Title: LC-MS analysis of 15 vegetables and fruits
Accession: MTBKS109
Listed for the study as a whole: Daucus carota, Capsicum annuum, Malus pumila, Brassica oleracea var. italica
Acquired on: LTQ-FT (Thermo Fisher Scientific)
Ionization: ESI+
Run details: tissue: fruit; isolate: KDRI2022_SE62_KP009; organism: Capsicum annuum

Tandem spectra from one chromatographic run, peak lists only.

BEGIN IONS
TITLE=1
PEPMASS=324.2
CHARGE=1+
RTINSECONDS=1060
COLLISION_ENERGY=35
212.0 33
268.2 999
END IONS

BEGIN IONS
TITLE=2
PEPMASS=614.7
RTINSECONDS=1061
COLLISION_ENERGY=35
310.5 41
343.4 70
360.9 45
404.9 185
421.1 44
423.1 999
435.1 47
439.1 116
597.1 55
598.2 87
END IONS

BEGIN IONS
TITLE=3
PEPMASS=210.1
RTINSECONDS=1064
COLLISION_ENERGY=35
174.8 56
192.8 999
END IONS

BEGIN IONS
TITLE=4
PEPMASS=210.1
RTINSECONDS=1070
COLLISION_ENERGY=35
174.9 62
192.8 999
END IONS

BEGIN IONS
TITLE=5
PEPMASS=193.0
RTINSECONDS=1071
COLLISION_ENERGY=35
146.9 301
156.9 180
165.1 48
172.5 26
174.8 999
176.0 41
END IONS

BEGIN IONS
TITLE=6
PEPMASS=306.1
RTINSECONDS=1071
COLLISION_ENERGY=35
130.0 999
176.9 54
217.1 30
287.1 170
288.1 347
289.1 34
297.1 22
END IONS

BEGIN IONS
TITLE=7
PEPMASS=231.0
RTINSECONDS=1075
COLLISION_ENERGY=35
130.9 370
142.1 228
158.9 180
166.0 154
184.9 548
195.3 149
202.9 324
212.1 473
213.0 999
214.1 139
END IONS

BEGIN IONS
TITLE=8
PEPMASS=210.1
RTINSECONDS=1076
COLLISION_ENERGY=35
174.9 63
192.8 999
END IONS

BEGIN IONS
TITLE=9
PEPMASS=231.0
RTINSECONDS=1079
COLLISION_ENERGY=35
130.9 770
143.0 234
185.0 704
190.1 225
202.1 285
203.1 333
204.3 191
211.9 425
213.0 999
222.0 453
END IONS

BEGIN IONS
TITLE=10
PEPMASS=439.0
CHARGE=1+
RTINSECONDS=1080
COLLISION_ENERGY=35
305.0 40
333.0 90
377.0 51
394.9 29
403.0 112
420.9 999
END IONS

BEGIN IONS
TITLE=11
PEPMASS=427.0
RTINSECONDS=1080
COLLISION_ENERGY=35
298.0 91
307.0 601
319.0 799
336.9 999
348.9 31
364.9 36
367.0 655
383.0 45
391.1 111
409.0 630
END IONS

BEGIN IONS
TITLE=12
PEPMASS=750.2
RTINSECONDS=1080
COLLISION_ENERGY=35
346.0 554
432.0 673
547.3 765
558.3 999
573.9 698
621.5 491
END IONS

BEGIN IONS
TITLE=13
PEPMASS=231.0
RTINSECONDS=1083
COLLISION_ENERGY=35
127.0 210
143.1 199
145.0 163
185.0 252
189.9 175
201.1 165
202.2 226
202.9 317
212.0 252
213.1 999
END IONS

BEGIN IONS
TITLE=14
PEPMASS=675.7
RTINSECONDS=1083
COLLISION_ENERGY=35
376.3 445
458.2 311
483.1 999
514.2 230
570.7 301
577.2 798
577.9 289
591.4 772
638.3 568
646.5 383
END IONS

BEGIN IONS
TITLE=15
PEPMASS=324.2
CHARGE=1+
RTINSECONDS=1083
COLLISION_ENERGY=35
212.1 39
268.1 999
END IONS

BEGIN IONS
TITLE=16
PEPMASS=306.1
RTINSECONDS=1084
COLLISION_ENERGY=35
129.9 999
177.0 28
217.0 31
287.1 102
288.1 266
END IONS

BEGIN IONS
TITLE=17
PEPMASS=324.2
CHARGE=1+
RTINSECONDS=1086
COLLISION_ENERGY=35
212.1 33
268.1 999
END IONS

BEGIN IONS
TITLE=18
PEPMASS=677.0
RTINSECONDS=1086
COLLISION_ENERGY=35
356.2 290
427.3 240
482.8 240
497.0 999
500.4 192
501.0 635
548.1 665
630.8 261
658.9 664
660.2 229
END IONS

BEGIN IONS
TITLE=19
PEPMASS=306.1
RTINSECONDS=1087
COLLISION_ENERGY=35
129.9 999
176.9 46
217.0 36
287.3 124
288.1 231
289.2 25
END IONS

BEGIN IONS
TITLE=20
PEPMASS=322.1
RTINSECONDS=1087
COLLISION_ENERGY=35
130.0 999
147.0 27
175.9 186
189.0 54
192.9 287
247.1 31
277.2 24
304.1 56
END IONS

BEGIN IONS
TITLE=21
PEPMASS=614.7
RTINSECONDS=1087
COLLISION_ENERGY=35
379.5 54
397.1 74
405.0 329
423.1 999
428.4 100
438.2 61
439.1 55
441.4 60
517.3 69
596.2 100
END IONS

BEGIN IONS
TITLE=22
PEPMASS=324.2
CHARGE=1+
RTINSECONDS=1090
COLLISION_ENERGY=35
212.1 34
268.1 999
END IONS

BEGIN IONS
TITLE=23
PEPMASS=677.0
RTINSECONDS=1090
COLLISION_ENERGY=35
395.4 612
441.1 435
482.2 308
483.9 492
484.9 999
497.0 642
499.2 254
561.8 761
579.1 336
641.1 612
END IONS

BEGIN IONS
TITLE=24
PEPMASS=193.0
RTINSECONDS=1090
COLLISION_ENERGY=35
146.9 235
156.9 156
165.0 34
172.4 26
174.9 999
175.9 22
END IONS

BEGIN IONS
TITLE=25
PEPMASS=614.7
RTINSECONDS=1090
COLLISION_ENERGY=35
250.0 91
376.0 72
404.9 297
422.1 80
423.1 999
438.1 98
439.2 199
516.9 94
596.7 161
597.4 130
END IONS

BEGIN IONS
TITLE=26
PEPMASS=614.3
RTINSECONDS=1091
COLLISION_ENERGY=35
306.2 339
314.2 369
411.4 260
434.1 420
438.1 999
481.4 336
517.9 411
534.1 352
596.3 770
597.3 307
END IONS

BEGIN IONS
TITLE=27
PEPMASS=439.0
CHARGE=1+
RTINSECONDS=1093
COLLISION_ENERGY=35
305.0 26
314.8 27
333.0 73
377.0 59
395.0 50
403.0 91
420.9 999
END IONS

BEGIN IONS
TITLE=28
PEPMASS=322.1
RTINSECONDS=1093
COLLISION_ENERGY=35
129.9 999
176.0 177
189.0 56
192.9 306
247.1 23
303.2 36
304.1 69
END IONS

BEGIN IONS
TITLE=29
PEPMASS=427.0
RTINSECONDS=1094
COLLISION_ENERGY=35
298.1 71
307.0 682
318.9 844
321.0 52
336.9 999
364.9 35
367.0 518
383.0 59
391.0 96
409.0 739
END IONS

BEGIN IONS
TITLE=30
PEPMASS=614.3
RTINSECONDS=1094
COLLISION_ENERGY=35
306.4 358
411.3 642
415.9 453
417.1 269
438.0 999
455.0 260
505.0 450
516.0 314
569.2 277
596.8 260
END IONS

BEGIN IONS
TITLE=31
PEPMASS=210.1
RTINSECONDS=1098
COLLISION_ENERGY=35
174.8 55
192.8 999
END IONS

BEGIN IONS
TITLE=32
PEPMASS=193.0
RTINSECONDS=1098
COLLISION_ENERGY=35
146.9 227
156.9 141
164.8 43
174.9 999
175.9 31
END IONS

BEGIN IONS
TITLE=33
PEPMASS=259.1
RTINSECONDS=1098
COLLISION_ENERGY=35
129.9 999
241.0 37
END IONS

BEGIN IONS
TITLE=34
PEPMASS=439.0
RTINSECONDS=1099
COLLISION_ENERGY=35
305.0 45
315.0 20
333.1 76
376.9 45
395.1 22
403.1 89
420.9 999
END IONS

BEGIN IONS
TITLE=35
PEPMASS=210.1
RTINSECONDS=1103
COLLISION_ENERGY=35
174.9 62
192.8 999
END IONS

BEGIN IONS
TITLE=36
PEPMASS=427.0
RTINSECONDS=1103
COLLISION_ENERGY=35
298.1 83
306.9 573
318.9 755
331.0 34
336.8 999
364.9 36
366.9 519
382.9 42
390.9 120
409.0 776
END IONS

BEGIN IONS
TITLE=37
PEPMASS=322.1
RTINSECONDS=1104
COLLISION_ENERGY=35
129.9 999
161.0 32
175.9 179
188.9 84
192.9 331
276.1 26
303.6 48
304.3 28
END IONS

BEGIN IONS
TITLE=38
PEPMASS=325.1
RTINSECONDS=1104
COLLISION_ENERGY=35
212.0 37
268.1 999
269.1 224
289.0 53
END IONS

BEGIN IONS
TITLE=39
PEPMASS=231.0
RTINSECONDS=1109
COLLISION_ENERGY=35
126.9 89
130.9 99
142.9 91
184.9 999
202.1 98
203.0 217
212.1 428
213.1 578
214.0 279
221.6 76
END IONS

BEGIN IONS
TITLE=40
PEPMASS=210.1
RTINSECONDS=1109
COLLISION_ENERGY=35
174.9 60
192.8 999
END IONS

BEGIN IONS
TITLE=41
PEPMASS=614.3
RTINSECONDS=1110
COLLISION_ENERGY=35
221.1 227
265.1 384
308.0 457
397.8 332
437.9 999
516.3 470
550.3 232
578.3 341
596.0 239
597.4 508
END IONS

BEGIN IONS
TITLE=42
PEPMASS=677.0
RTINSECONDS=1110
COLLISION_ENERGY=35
365.2 664
386.3 133
409.2 556
418.4 175
443.0 351
484.2 139
485.1 406
500.9 999
578.8 389
658.5 496
END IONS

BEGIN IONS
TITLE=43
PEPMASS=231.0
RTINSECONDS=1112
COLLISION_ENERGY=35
116.0 65
128.5 67
143.0 83
166.0 208
185.0 999
195.0 71
203.0 328
212.2 182
213.0 477
214.2 118
END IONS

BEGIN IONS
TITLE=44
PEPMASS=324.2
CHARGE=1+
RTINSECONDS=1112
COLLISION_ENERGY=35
212.0 37
268.1 999
END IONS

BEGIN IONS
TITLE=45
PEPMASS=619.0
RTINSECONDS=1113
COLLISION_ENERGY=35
306.8 24
319.0 28
416.4 23
427.1 999
439.1 209
442.9 62
573.2 27
601.1 127
END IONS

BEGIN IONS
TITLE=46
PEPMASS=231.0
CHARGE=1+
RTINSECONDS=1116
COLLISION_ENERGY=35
126.9 62
130.8 61
143.0 74
183.0 86
184.9 999
186.5 60
203.0 97
212.1 297
213.1 396
214.1 114
END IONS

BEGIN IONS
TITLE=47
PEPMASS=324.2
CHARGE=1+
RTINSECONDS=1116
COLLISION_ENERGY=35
212.0 38
268.1 999
END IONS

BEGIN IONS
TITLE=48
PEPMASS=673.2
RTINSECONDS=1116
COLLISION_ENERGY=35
346.3 528
416.3 447
428.0 363
481.0 242
496.7 999
511.3 431
522.9 254
574.8 499
585.3 222
655.3 467
END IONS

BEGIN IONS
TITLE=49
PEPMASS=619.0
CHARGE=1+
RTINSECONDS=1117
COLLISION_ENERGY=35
395.2 34
409.2 42
427.1 999
439.1 292
557.0 22
600.9 44
END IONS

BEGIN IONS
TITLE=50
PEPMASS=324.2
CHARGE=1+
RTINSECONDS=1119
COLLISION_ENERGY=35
212.1 35
268.1 999
END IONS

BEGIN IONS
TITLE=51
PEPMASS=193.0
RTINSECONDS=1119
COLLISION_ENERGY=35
146.8 262
156.9 159
164.8 30
174.8 999
END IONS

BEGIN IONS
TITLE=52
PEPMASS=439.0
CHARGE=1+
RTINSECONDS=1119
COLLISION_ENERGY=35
305.0 31
333.0 91
377.0 43
395.1 40
403.0 115
420.9 999
END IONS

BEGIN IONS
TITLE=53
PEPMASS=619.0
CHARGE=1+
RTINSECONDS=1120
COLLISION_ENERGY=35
318.8 39
340.9 21
426.0 32
427.1 999
439.0 204
442.9 71
570.3 38
583.7 21
600.5 79
END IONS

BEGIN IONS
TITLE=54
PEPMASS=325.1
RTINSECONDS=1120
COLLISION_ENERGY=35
212.0 37
268.1 999
269.1 196
288.9 61
END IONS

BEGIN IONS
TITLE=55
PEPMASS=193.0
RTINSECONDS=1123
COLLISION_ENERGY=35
146.8 252
156.8 155
164.8 45
174.9 999
END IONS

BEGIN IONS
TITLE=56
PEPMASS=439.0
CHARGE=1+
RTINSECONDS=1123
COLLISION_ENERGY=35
305.0 22
315.0 21
333.0 70
334.9 20
376.9 39
395.1 27
402.9 112
420.9 999
END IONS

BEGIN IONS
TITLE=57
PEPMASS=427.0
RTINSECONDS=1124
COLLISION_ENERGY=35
298.1 78
307.0 587
319.0 869
336.9 999
349.1 45
365.0 45
366.9 527
383.1 61
391.0 122
409.0 652
END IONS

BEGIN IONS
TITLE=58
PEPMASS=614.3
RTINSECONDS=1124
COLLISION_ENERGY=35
278.0 511
411.3 918
415.5 568
422.1 920
437.9 807
439.1 770
463.1 447
522.3 999
565.0 641
596.2 595
END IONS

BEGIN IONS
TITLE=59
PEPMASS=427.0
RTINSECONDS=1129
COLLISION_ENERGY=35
298.1 58
307.0 643
319.0 775
321.0 24
336.9 999
365.0 42
367.0 492
383.2 25
391.0 98
408.9 734
END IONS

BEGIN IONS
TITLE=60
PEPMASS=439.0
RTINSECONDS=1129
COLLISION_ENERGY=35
304.9 34
333.0 99
377.0 59
395.0 58
403.0 141
420.9 999
END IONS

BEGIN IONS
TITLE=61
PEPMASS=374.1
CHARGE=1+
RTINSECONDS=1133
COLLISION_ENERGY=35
132.9 33
135.9 39
147.0 39
165.0 132
181.9 999
332.8 23
356.1 150
357.1 36
END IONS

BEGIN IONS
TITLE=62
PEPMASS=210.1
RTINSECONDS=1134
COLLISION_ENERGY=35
174.8 64
192.8 999
END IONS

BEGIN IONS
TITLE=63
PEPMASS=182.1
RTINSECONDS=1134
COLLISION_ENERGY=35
135.9 244
164.9 999
END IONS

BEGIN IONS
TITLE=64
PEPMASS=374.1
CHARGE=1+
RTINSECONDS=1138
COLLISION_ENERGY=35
118.9 22
133.0 26
136.0 51
164.9 149
182.0 999
328.1 30
356.3 100
357.2 37
END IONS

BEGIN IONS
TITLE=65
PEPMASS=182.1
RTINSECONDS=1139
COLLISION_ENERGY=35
136.1 243
164.9 999
END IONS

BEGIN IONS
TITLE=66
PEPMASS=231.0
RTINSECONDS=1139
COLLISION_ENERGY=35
143.1 110
144.8 103
185.0 999
189.9 127
202.2 136
203.1 156
212.1 440
213.0 810
214.0 192
221.6 100
END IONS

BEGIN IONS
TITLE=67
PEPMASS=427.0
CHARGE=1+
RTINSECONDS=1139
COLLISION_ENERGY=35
298.1 115
306.9 594
319.0 805
331.0 36
336.9 999
367.0 600
383.1 39
391.0 126
408.3 40
409.0 724
END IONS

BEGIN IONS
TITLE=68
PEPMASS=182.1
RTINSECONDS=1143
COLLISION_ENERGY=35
136.0 209
164.9 999
END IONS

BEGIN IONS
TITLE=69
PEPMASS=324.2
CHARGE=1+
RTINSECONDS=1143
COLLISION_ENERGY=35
212.1 38
268.1 999
END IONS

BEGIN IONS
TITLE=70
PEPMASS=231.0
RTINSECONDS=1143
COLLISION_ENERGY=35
145.1 88
183.3 138
184.9 999
189.8 187
195.1 100
202.1 145
203.0 170
212.4 237
213.0 676
214.0 185
END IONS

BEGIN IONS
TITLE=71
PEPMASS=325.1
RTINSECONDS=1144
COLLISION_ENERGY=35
212.0 30
268.1 999
269.2 190
288.8 63
END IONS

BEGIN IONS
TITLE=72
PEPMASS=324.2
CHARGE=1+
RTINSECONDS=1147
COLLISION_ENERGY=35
212.0 37
268.1 999
END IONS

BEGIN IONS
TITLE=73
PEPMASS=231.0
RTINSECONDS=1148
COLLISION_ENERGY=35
185.0 781
186.9 99
189.7 109
194.9 129
203.0 204
212.0 198
213.0 999
214.0 259
222.1 95
224.8 82
END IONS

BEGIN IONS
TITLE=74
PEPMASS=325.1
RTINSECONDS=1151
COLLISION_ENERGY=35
212.1 31
268.1 999
269.1 188
271.0 23
288.9 77
END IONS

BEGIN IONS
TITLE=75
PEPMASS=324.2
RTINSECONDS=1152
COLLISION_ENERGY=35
212.1 33
268.1 999
END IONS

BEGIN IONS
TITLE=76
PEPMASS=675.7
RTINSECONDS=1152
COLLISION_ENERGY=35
368.7 437
438.9 589
482.8 805
496.0 506
512.2 211
570.9 198
577.4 999
630.2 403
651.8 301
657.1 406
END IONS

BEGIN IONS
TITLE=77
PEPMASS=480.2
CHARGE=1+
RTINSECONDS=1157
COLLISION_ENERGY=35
136.1 47
147.0 34
165.0 162
182.0 999
462.1 26
463.2 20
END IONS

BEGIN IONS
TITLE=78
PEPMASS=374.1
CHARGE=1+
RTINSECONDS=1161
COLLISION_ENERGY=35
136.0 67
164.9 77
182.0 999
330.1 23
356.1 62
END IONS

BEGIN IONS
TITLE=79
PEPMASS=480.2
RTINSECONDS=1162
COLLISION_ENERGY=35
135.9 26
146.9 41
165.0 215
182.1 999
462.3 28
END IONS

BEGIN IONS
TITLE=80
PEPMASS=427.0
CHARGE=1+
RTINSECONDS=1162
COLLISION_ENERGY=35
246.0 47
298.0 93
306.9 643
319.0 783
321.0 44
336.9 999
367.0 616
383.0 44
391.0 131
409.0 859
END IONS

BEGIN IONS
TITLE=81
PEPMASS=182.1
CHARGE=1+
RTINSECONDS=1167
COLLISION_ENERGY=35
135.9 258
164.9 999
END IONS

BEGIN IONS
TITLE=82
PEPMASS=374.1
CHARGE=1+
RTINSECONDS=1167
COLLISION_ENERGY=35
136.0 65
165.0 151
182.0 999
329.2 26
356.1 80
END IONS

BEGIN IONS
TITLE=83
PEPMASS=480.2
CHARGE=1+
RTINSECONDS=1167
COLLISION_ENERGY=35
136.0 38
147.0 24
164.9 117
182.0 999
END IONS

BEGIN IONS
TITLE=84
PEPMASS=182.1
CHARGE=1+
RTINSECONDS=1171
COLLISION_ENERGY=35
135.9 250
164.9 999
END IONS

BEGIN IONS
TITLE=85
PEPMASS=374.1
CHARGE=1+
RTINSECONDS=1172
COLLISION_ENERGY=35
119.0 25
135.9 52
146.9 24
164.9 212
182.0 999
329.1 28
355.2 38
356.2 89
357.2 28
END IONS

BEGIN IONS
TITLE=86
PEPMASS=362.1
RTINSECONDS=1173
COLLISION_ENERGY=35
136.0 49
148.0 137
165.0 83
175.1 44
181.9 999
187.1 53
215.0 210
255.6 63
273.9 49
344.1 137
END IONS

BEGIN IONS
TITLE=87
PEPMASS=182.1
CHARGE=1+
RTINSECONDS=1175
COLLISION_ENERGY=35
135.9 254
164.9 999
END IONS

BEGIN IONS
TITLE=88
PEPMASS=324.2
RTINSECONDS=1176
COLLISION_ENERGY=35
212.0 39
268.1 999
END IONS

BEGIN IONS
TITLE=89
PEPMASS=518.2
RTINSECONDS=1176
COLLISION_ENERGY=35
165.0 130
182.0 999
241.2 22
371.2 21
428.0 20
458.2 20
482.6 22
END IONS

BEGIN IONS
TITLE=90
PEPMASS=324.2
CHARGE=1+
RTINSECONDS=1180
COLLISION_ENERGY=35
212.1 34
268.1 999
END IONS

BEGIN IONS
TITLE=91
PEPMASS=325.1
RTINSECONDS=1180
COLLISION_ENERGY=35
212.1 33
268.1 999
269.2 196
288.8 81
END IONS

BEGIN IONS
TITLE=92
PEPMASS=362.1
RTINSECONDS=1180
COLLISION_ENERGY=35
148.0 120
165.0 131
182.0 999
215.1 202
272.0 72
281.0 40
315.9 45
344.1 238
345.9 71
356.0 49
END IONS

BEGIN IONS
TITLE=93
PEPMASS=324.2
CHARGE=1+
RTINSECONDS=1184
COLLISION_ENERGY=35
212.1 30
268.1 999
END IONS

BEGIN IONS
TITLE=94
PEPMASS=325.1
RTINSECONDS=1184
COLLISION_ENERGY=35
212.1 35
268.1 999
269.1 219
271.0 27
288.8 72
END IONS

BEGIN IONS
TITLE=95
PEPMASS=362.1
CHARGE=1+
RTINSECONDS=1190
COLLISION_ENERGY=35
130.1 39
136.0 38
148.0 132
165.0 68
182.1 999
186.9 36
215.0 116
272.1 133
316.1 106
344.1 155
END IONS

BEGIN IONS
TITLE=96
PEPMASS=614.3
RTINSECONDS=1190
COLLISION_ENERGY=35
225.1 775
363.7 548
410.9 722
415.4 761
434.1 999
440.1 657
482.1 704
539.0 575
567.8 689
572.5 772
END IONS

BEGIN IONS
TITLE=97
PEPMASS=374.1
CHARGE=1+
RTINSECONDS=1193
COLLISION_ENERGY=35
136.1 41
164.9 123
181.9 999
228.4 22
355.3 37
356.0 42
END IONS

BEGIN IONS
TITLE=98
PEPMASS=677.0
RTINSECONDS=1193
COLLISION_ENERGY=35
306.2 190
416.1 464
495.6 520
497.1 806
568.7 999
612.0 611
616.9 559
631.2 334
633.6 739
658.4 281
END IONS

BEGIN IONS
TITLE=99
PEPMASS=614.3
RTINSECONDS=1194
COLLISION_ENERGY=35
305.5 341
345.7 443
371.3 370
433.9 617
468.0 451
471.6 369
484.8 429
515.7 999
596.3 743
597.1 405
END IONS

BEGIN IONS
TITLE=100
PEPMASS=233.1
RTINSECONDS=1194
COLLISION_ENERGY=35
71.8 392
85.9 190
119.9 33
133.9 45
191.9 79
215.0 999
END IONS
